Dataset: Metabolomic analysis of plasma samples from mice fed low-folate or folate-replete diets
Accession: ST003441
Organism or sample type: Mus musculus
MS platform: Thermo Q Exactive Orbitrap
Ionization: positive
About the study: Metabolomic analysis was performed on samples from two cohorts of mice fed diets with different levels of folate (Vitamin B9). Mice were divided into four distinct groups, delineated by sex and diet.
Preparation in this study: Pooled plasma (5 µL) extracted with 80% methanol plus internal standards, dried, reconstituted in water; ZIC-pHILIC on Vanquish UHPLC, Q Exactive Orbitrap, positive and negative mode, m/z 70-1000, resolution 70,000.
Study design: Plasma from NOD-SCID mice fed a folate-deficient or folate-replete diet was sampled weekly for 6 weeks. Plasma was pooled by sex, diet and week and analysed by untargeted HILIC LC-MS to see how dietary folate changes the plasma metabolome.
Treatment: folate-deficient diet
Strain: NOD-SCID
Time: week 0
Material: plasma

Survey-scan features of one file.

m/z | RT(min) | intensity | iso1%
168.138 | 10.65 | 1.8e5 | -
257.149 | 10.65 | 1.7e5 | -
212.109 | 10.65 | 1.5e5 | -
261.155 | 10.65 | 1.4e5 | -
265.009 | 10.65 | 1.3e5 | -
247.034 | 10.65 | 1.2e5 | -
232.140 | 10.67 | 9.6e5 | -
295.149 | 10.67 | 5.8e5 | -
527.158 | 10.67 | 2.6e5 | -
278.987 | 10.67 | 2.5e5 | -
172.116 | 10.67 | 2.1e5 | -
400.243 | 10.67 | 1.8e5 | -
164.008 | 10.67 | 1.7e5 | -
190.993 | 10.69 | 3.6e5 | -
758.772 | 10.69 | 3.3e5 | -
652.301 | 10.69 | 2.2e5 | -
298.137 | 10.69 | 2.1e5 | -
759.082 | 10.71 | 2.9e5 | -
683.575 | 10.71 | 2.2e5 | -
759.192 | 10.73 | 4.7e5 | -
683.175 | 10.73 | 3.3e5 | -
758.968 | 10.73 | 2.2e5 | -
206.066 | 10.73 | 1.3e5 | -
253.008 | 10.73 | 1.2e5 | -
241.154 | 10.73 | 1.1e5 | -
308.091 | 10.75 | 5.8e5 | -
84.284 | 10.75 | 4.1e5 | -
854.342 | 10.75 | 1.8e5 | -
789.526 | 10.75 | 1.5e5 | -
130.159 | 10.75 | 1.2e5 | -
221.077 | 10.77 | 4.4e5 | -
653.650 | 10.77 | 3.0e5 | -
683.475 | 10.77 | 2.3e5 | -
290.269 | 10.77 | 1.3e5 | -
763.593 | 10.77 | 1.3e5 | -
758.827 | 10.79 | 2.4e5 | -
781.709 | 10.81 | 4.7e5 | -
683.373 | 10.81 | 3.5e5 | -
254.938 | 10.81 | 1.8e5 | -
212.105 | 10.83 | 3.5e5 | -
714.151 | 10.83 | 1.8e5 | -
87.511 | 10.83 | 1.6e5 | -
243.097 | 10.83 | 1.3e5 | -
256.927 | 10.85 | 4.8e5 | -
416.860 | 10.87 | 1.0e6 | -
336.894 | 10.87 | 9.0e5 | -
414.884 | 10.87 | 2.6e5 | -
773.585 | 10.87 | 2.2e5 | -
414.809 | 10.87 | 2.1e5 | -
790.616 | 10.87 | 2.0e5 | -
438.842 | 10.89 | 7.6e5 | -
822.801 | 10.89 | 4.5e5 | -
755.669 | 10.89 | 2.4e5 | -
853.554 | 10.89 | 2.4e5 | -
854.091 | 10.91 | 3.2e5 | -
837.613 | 10.91 | 2.4e5 | -
460.824 | 10.91 | 2.3e5 | -
654.769 | 10.91 | 1.6e5 | -
358.875 | 10.93 | 4.2e5 | -
203.053 | 10.93 | 2.9e5 | -
524.371 | 10.93 | 2.1e5 | -
715.708 | 10.93 | 2.1e5 | -
279.159 | 10.93 | 2.0e5 | -
223.074 | 10.95 | 3.4e5 | -
814.626 | 10.95 | 2.8e5 | -
758.261 | 10.95 | 2.6e5 | -
814.685 | 10.95 | 2.5e5 | -
248.170 | 10.95 | 1.8e5 | -
800.608 | 10.97 | 3.9e5 | -
822.854 | 10.97 | 1.9e5 | -
319.161 | 11.00 | 3.1e5 | -
758.495 | 11.02 | 4.5e5 | -
380.857 | 11.02 | 3.1e5 | -
811.664 | 11.02 | 3.0e5 | -
750.294 | 11.02 | 2.8e5 | -
290.171 | 11.04 | 3.5e5 | -
755.659 | 11.06 | 3.0e5 | -
778.856 | 11.06 | 2.5e5 | -
239.139 | 11.08 | 4.6e5 | -
776.677 | 11.08 | 4.0e5 | -
278.909 | 11.08 | 2.9e5 | -
780.550 | 11.10 | 2.9e5 | -
142.948 | 11.14 | 4.1e5 | -
823.538 | 11.14 | 3.3e5 | -
799.403 | 11.14 | 2.3e5 | -
814.624 | 11.16 | 3.2e5 | -
800.015 | 11.16 | 3.2e5 | -
776.595 | 11.18 | 5.7e5 | -
847.074 | 11.18 | 3.2e5 | -
720.870 | 11.20 | 2.6e5 | -
309.165 | 11.22 | 7.5e5 | -
755.551 | 11.22 | 6.0e5 | -
295.149 | 11.22 | 5.3e5 | -
776.704 | 11.22 | 4.9e5 | -
873.573 | 11.24 | 5.8e5 | -
753.317 | 11.26 | 3.9e5 | -
873.701 | 11.26 | 3.8e5 | -
798.900 | 11.30 | 5.6e5 | -
776.484 | 11.30 | 5.4e5 | -
776.679 | 11.30 | 4.7e5 | -
205.118 | 11.32 | 8.3e5 | -
291.129 | 11.32 | 6.8e5 | -
735.958 | 11.32 | 6.2e5 | -
716.932 | 11.32 | 6.1e5 | -
798.695 | 11.36 | 5.1e5 | -
735.301 | 11.40 | 6.2e5 | -
168.069 | 11.40 | 2.8e5 | -
83.060 | 11.42 | 2.5e5 | -
405.161 | 11.43 | 4.1e5 | -
780.548 | 11.43 | 3.2e5 | -
755.629 | 11.45 | 8.4e5 | -
755.711 | 11.47 | 4.7e5 | -
735.721 | 11.47 | 4.5e5 | 59
233.124 | 11.47 | 3.6e5 | -
524.371 | 11.47 | 2.3e5 | -
735.853 | 11.49 | 4.7e5 | -
221.149 | 11.51 | 6.8e5 | -
164.128 | 11.53 | 3.0e5 | -
434.105 | 11.55 | 2.6e5 | -
430.098 | 11.57 | 1.0e6 | -
431.102 | 11.57 | 5.8e5 | -
298.052 | 11.57 | 3.9e5 | -
116.070 | 11.57 | 2.9e5 | -
465.051 | 11.57 | 2.4e5 | -
755.686 | 11.61 | 4.0e5 | -
277.103 | 11.63 | 1.1e6 | -
147.113 | 11.63 | 8.5e5 | -
290.145 | 11.63 | 3.4e5 | -
931.650 | 11.63 | 2.7e5 | -
963.910 | 11.65 | 3.2e5 | -
716.831 | 11.65 | 1.9e5 | -
392.055 | 11.67 | 2.8e5 | -
298.137 | 11.67 | 2.1e5 | -
755.822 | 11.71 | 2.0e5 | -
755.717 | 11.73 | 3.8e5 | -
798.814 | 11.73 | 2.4e5 | -
165.113 | 11.73 | 1.5e5 | -
735.774 | 11.75 | 4.5e5 | -
904.587 | 11.75 | 2.8e5 | -
433.203 | 11.75 | 1.8e5 | -
168.069 | 11.77 | 2.3e5 | -
627.533 | 11.77 | 1.7e5 | -
734.567 | 11.79 | 6.1e5 | -
138.055 | 11.79 | 3.6e5 | -
157.170 | 11.79 | 3.5e5 | -
262.139 | 11.81 | 8.2e5 | -
673.229 | 11.81 | 4.5e5 | -
205.154 | 11.81 | 2.4e5 | -
164.930 | 11.87 | 1.5e5 | -
822.190 | 11.89 | 2.7e5 | -
218.150 | 11.91 | 1.8e5 | -
776.706 | 11.93 | 5.9e5 | -
755.660 | 11.95 | 5.4e5 | -
832.579 | 11.97 | 2.3e5 | -
754.358 | 11.97 | 1.8e5 | -
773.585 | 11.99 | 3.4e5 | -
290.087 | 11.99 | 2.5e5 | -
309.165 | 12.01 | 8.7e5 | -
201.984 | 12.01 | 4.9e5 | -
787.662 | 12.01 | 1.9e5 | -
152.047 | 12.01 | 1.6e5 | -
735.570 | 12.03 | 2.6e5 | -
259.140 | 12.03 | 1.9e5 | -
641.148 | 12.05 | 3.1e5 | -
735.774 | 12.05 | 2.9e5 | -
753.737 | 12.05 | 1.7e5 | -
635.140 | 12.07 | 8.7e5 | 22
365.206 | 12.07 | 1.8e5 | -
310.086 | 12.09 | 5.2e5 | -
250.051 | 12.09 | 4.4e5 | -
800.614 | 12.09 | 2.6e5 | -
798.784 | 12.11 | 4.0e5 | -
776.485 | 12.13 | 3.2e5 | -
822.280 | 12.15 | 3.5e5 | -
735.855 | 12.15 | 2.6e5 | -
873.817 | 12.15 | 2.4e5 | -
175.144 | 12.17 | 3.9e5 | -
126.102 | 12.17 | 2.1e5 | -
496.339 | 12.17 | 1.5e5 | -
556.136 | 12.19 | 4.1e5 | -
755.742 | 12.24 | 5.2e5 | -
164.920 | 12.24 | 2.2e5 | -
714.419 | 12.24 | 2.0e5 | -
142.938 | 12.26 | 5.4e5 | -
87.399 | 12.26 | 4.1e5 | -
262.888 | 12.28 | 2.9e5 | -
716.963 | 12.28 | 2.5e5 | -
370.097 | 12.28 | 1.9e5 | -
813.681 | 12.30 | 9.5e5 | 51
864.576 | 12.30 | 2.9e5 | -
194.085 | 12.30 | 2.3e5 | -
152.047 | 12.30 | 2.2e5 | -
215.094 | 12.30 | 1.6e5 | -
176.961 | 12.32 | 4.4e5 | -
87.511 | 12.32 | 1.9e5 | -
84.396 | 12.32 | 1.5e5 | -
755.581 | 12.34 | 4.6e5 | -
133.028 | 12.34 | 3.5e5 | -
248.021 | 12.34 | 3.5e5 | -
787.664 | 12.34 | 3.1e5 | -
151.625 | 12.34 | 2.2e5 | -
220.916 | 12.34 | 1.7e5 | -
212.086 | 12.36 | 3.1e5 | -
836.544 | 12.36 | 2.8e5 | -
137.983 | 12.36 | 2.8e5 | -
811.665 | 12.38 | 4.0e5 | -
814.627 | 12.38 | 3.2e5 | -
798.809 | 12.38 | 3.1e5 | -
213.094 | 12.38 | 2.3e5 | -
212.013 | 12.38 | 1.4e5 | -
145.985 | 12.38 | 1.4e5 | -
212.105 | 12.40 | 2.9e5 | -
755.630 | 12.40 | 2.9e5 | -
121.966 | 12.40 | 2.3e5 | -
212.104 | 12.40 | 2.3e5 | -
705.583 | 12.40 | 1.2e5 | -
735.723 | 12.42 | 3.0e5 | -
193.034 | 12.42 | 2.6e5 | -
822.155 | 12.42 | 2.1e5 | -
212.177 | 12.42 | 1.4e5 | -
210.061 | 12.44 | 9.1e5 | -
175.024 | 12.44 | 1.7e5 | -
790.617 | 12.44 | 1.6e5 | -
274.040 | 12.46 | 3.2e5 | -
168.069 | 12.46 | 2.5e5 | -
312.971 | 12.46 | 2.3e5 | -
353.997 | 12.46 | 1.9e5 | -
147.029 | 12.46 | 1.8e5 | -
746.599 | 12.48 | 1.5e5 | -
256.030 | 12.50 | 6.9e5 | -
297.056 | 12.50 | 5.3e5 | -
177.102 | 12.52 | 4.7e5 | -
407.030 | 12.52 | 2.4e5 | -
230.990 | 12.52 | 2.4e5 | -
773.586 | 12.54 | 3.3e5 | -
128.071 | 12.54 | 1.6e5 | -
236.998 | 12.56 | 4.6e5 | -
402.226 | 12.56 | 1.9e5 | -
344.184 | 12.58 | 4.4e5 | -
155.079 | 12.58 | 3.8e5 | -
798.666 | 12.58 | 3.5e5 | -
163.108 | 12.59 | 3.4e5 | -
404.175 | 12.59 | 1.6e5 | -
755.717 | 12.59 | 1.6e5 | -
780.549 | 12.61 | 1.9e5 | -
117.074 | 12.63 | 5.5e5 | -
70.065 | 12.63 | 4.8e5 | -
212.086 | 12.63 | 3.2e5 | -
177.061 | 12.63 | 1.6e5 | -
168.138 | 12.63 | 1.5e5 | -
165.088 | 12.65 | 3.0e5 | -
381.078 | 12.67 | 1.9e5 | -
376.123 | 12.69 | 3.2e5 | -
289.150 | 12.69 | 1.7e5 | -
218.150 | 12.71 | 2.1e5 | -
755.686 | 12.71 | 1.7e5 | -
400.243 | 12.71 | 1.3e5 | -
164.920 | 12.73 | 1.6e5 | -
309.165 | 12.73 | 1.2e5 | -
158.154 | 12.75 | 1.5e5 | -
110.071 | 12.75 | 1.4e5 | -
155.107 | 12.79 | 2.1e5 | -
126.103 | 12.79 | 2.1e5 | -
212.176 | 12.81 | 1.1e5 | -
248.170 | 12.83 | 2.7e5 | -
212.085 | 12.83 | 2.4e5 | -
327.008 | 12.83 | 2.1e5 | -
798.726 | 12.85 | 1.8e5 | -
161.121 | 12.85 | 1.3e5 | -
84.081 | 12.87 | 2.9e5 | -
744.677 | 12.87 | 1.7e5 | -
372.215 | 12.89 | 9.4e5 | 16
183.110 | 12.89 | 2.1e5 | -
162.126 | 12.89 | 1.5e5 | -
143.118 | 12.89 | 1.3e5 | -
313.175 | 12.89 | 1.3e5 | -
189.113 | 12.89 | 1.1e5 | -
279.159 | 12.91 | 2.3e5 | -
212.105 | 12.91 | 2.0e5 | -
144.102 | 12.93 | 5.7e5 | -
165.113 | 12.93 | 1.9e5 | -
252.134 | 12.95 | 1.5e5 | -
309.165 | 12.95 | 1.1e5 | -
235.080 | 12.97 | 1.6e5 | -
142.948 | 12.97 | 1.5e5 | -
145.985 | 12.97 | 1.4e5 | -
228.196 | 12.99 | 2.7e5 | -
194.118 | 12.99 | 2.0e5 | -
203.150 | 12.99 | 1.6e5 | -
123.964 | 12.99 | 1.3e5 | -
110.071 | 12.99 | 1.1e5 | -
832.581 | 13.01 | 9.4e4 | -
186.124 | 13.01 | 9.0e4 | -
164.930 | 13.03 | 1.4e5 | -
86.060 | 13.03 | 1.1e5 | -
319.161 | 13.05 | 2.0e5 | -
168.138 | 13.05 | 1.1e5 | -
250.051 | 13.07 | 4.0e5 | -
789.469 | 13.07 | 1.1e5 | -
128.953 | 13.09 | 3.4e5 | -
776.728 | 13.13 | 1.6e5 | -
175.119 | 13.13 | 8.9e4 | -
735.570 | 13.15 | 1.4e5 | -
781.862 | 13.15 | 8.8e4 | -
800.613 | 13.17 | 1.6e5 | -
220.925 | 13.19 | 1.3e5 | -
396.915 | 13.19 | 9.8e4 | -
790.620 | 13.21 | 1.1e5 | -
164.067 | 13.21 | 9.5e4 | -
391.960 | 13.23 | 9.2e4 | -
144.927 | 13.27 | 1.0e5 | -
260.171 | 13.31 | 1.2e5 | -
308.090 | 13.43 | 3.9e5 | -
246.181 | 13.45 | 2.1e5 | -
995.419 | 13.45 | 1.6e5 | -
130.090 | 13.47 | 1.7e5 | -
130.081 | 13.47 | 1.7e5 | -
975.206 | 13.47 | 1.2e5 | -
185.069 | 13.47 | 9.0e4 | -
210.108 | 13.49 | 1.5e5 | -
358.200 | 13.51 | 3.0e5 | -
359.163 | 13.51 | 2.2e5 | -
130.125 | 13.51 | 1.2e5 | -
293.218 | 13.51 | 1.1e5 | -
154.123 | 13.53 | 1.9e5 | -
90.094 | 13.53 | 1.8e5 | -
112.076 | 13.53 | 1.0e5 | -
129.102 | 13.55 | 1.2e6 | -
147.107 | 13.55 | 2.7e5 | -
315.187 | 13.55 | 2.2e5 | -
147.065 | 13.55 | 1.4e5 | -
136.100 | 13.55 | 1.4e5 | -
147.121 | 13.55 | 1.2e5 | -
147.108 | 13.57 | 2.6e5 | -
137.116 | 13.57 | 1.1e5 | -
191.102 | 13.57 | 1.1e5 | -
147.161 | 13.57 | 9.9e4 | -
147.119 | 13.59 | 2.1e5 | -
101.107 | 13.59 | 1.3e5 | -
331.165 | 13.59 | 1.1e5 | -
207.051 | 13.61 | 1.2e5 | -
337.169 | 13.63 | 1.4e5 | -
131.083 | 13.63 | 1.0e5 | -
251.135 | 13.67 | 8.8e4 | -
177.109 | 13.71 | 1.7e5 | -
226.086 | 13.71 | 1.1e5 | -
209.075 | 13.73 | 1.3e5 | -
231.069 | 13.78 | 1.2e5 | -
142.948 | 13.92 | 8.8e4 | -
910.327 | 13.94 | 3.3e5 | -
853.306 | 13.94 | 2.6e5 | -
853.430 | 13.94 | 2.0e5 | -
860.995 | 13.94 | 1.6e5 | -
803.409 | 13.94 | 1.4e5 | -
910.527 | 13.96 | 3.1e5 | -
853.619 | 13.96 | 2.6e5 | -
758.772 | 13.96 | 1.5e5 | -
910.261 | 13.98 | 4.9e5 | -
853.494 | 13.98 | 4.8e5 | -
975.352 | 13.98 | 4.6e5 | -
910.194 | 13.98 | 4.1e5 | -
910.127 | 13.98 | 3.2e5 | 87
975.136 | 13.98 | 2.9e5 | -
910.595 | 13.98 | 2.8e5 | -
853.555 | 13.98 | 2.7e5 | -
981.200 | 13.98 | 1.7e5 | -
860.930 | 13.98 | 1.6e5 | -
803.646 | 13.98 | 1.3e5 | -
803.171 | 14.00 | 3.9e5 | -
910.661 | 14.00 | 2.9e5 | -
975.421 | 14.00 | 2.9e5 | -
803.348 | 14.00 | 2.6e5 | -
915.928 | 14.00 | 1.3e5 | -
853.368 | 14.02 | 3.9e5 | -
910.060 | 14.02 | 2.5e5 | 147
915.791 | 14.02 | 1.5e5 | -
918.127 | 14.02 | 1.4e5 | -
930.797 | 14.02 | 1.4e5 | -
803.230 | 14.04 | 3.0e5 | -
975.279 | 14.04 | 2.5e5 | -
803.288 | 14.04 | 2.2e5 | -
975.636 | 14.04 | 1.9e5 | -
794.926 | 14.04 | 1.5e5 | -
202.180 | 14.04 | 1.0e5 | -
317.059 | 14.04 | 9.8e4 | -
168.069 | 14.04 | 8.9e4 | -
175.146 | 14.06 | 9.6e4 | -
853.679 | 14.08 | 3.0e5 | -
238.115 | 14.08 | 2.4e5 | -
235.056 | 14.08 | 1.7e5 | -
175.103 | 14.08 | 1.4e5 | -
408.188 | 14.08 | 1.3e5 | -
386.206 | 14.10 | 9.5e5 | 14
219.083 | 14.10 | 9.2e5 | -
975.565 | 14.10 | 3.6e5 | -
157.108 | 14.10 | 3.0e5 | -
131.107 | 14.10 | 2.2e5 | -
974.991 | 14.10 | 1.7e5 | -
396.214 | 14.10 | 1.3e5 | -
237.081 | 14.10 | 1.1e5 | -
